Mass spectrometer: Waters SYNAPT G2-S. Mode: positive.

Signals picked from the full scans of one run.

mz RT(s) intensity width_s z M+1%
210.113 103 7.2e3 4 - -
312.012 103 4.8e3 8 - -
360.129 103 4.5e3 6 - -
229.016 103 2.6e3 4 - -
451.037 103 2.1e3 6 - -
191.029 103 1.0e3 5 - -
253.035 103 8.1e2 6 - -
154.087 104 7.2e3 3 - -
181.086 104 6.9e3 4 - -
116.051 104 6.6e3 7 1 11
159.029 104 6.5e3 5 - -
241.107 104 5.6e3 4 - -
321.071 104 4.1e3 7 - -
208.060 104 4.0e3 6 - -
121.065 104 3.9e3 11 - -
419.038 104 3.4e3 6 - -
585.289 104 3.4e3 4 - -
133.086 104 2.8e3 6 - -
780.050 104 2.8e3 5 - -
272.095 104 2.1e3 6 - -
401.237 104 1.7e3 5 - -
517.004 104 1.2e3 6 - -
213.112 104 1.0e3 10 - -
346.222 105 7.7e3 4 - -
189.052 105 5.2e3 7 - -
362.217 105 4.6e3 4 - -
269.009 105 4.3e3 7 - -
183.113 105 4.0e3 6 - -
325.091 105 3.3e3 6 - -
229.119 105 3.3e3 5 - -
164.036 105 2.2e3 4 - -
232.098 105 1.4e3 10 - -
264.054 105 1.3e3 4 - -
281.080 105 1.1e3 7 - -
273.076 105 9.9e2 13 - -
171.042 105 8.1e2 4 - -
118.065 106 5.9e3 4 - -
120.081 106 5.5e3 14 1 11
202.108 106 3.5e3 4 1 24
234.113 106 3.0e3 3 - -
534.032 106 3.0e3 6 1 22
250.108 106 2.8e3 6 - -
192.066 106 2.6e3 6 - -
331.018 106 2.5e3 7 - -
317.120 106 2.1e3 12 - -
290.991 106 2.0e3 7 - -
459.029 106 1.3e3 4 - -
254.151 106 1.3e3 6 - -
187.007 106 1.1e3 5 - -
527.099 106 9.1e2 5 - -
248.093 106 8.4e2 7 - -
232.056 106 8.3e2 6 - -
141.091 106 8.2e2 6 - -
127.076 106 7.4e2 6 - -
532.051 106 4.8e2 5 - -
283.165 107 5.4e3 5 - -
222.076 107 4.1e3 3 - -
156.102 107 2.6e3 5 - -
195.065 107 1.9e3 5 - -
125.060 107 1.7e3 4 - -
249.123 107 1.6e3 5 - -
125.096 107 1.3e3 8 - -
172.075 107 1.3e3 13 - -
133.065 107 8.5e2 12 - -
255.084 107 8.1e2 12 - -
209.081 107 7.6e2 17 - -
137.060 108 7.0e3 4 - -
265.154 108 5.4e3 5 - -
332.134 108 5.0e3 4 - -
225.124 108 4.7e3 6 - -
180.102 108 4.6e3 4 - -
178.086 108 4.6e3 4 - -
417.118 108 4.1e3 6 - -
445.264 108 3.4e3 4 - -
221.128 108 3.2e3 3 - -
211.144 108 3.2e3 6 - -
329.157 108 3.0e3 5 - -
283.129 108 2.7e3 7 - -
237.160 108 2.3e3 5 - -
164.107 108 1.9e3 13 - -
128.107 108 1.3e3 6 - -
211.096 108 1.2e3 7 - -
297.181 108 1.2e3 8 - -
207.101 108 1.2e3 8 - -
223.133 108 6.2e2 21 - -
351.105 109 5.4e3 3 - -
192.103 109 5.3e3 4 - -
149.096 109 4.8e3 7 - -
131.086 109 4.3e3 6 - -
395.188 109 4.3e3 4 - -
178.050 109 3.6e3 4 - -
167.107 109 3.2e3 6 - -
406.207 109 3.1e3 3 - -
145.101 109 2.7e3 7 - -
205.097 109 2.7e3 7 - -
246.170 109 2.6e3 7 - -
220.097 109 2.6e3 5 - -
150.056 109 2.5e3 4 - -
163.112 109 2.4e3 7 - -
238.106 109 2.4e3 5 - -
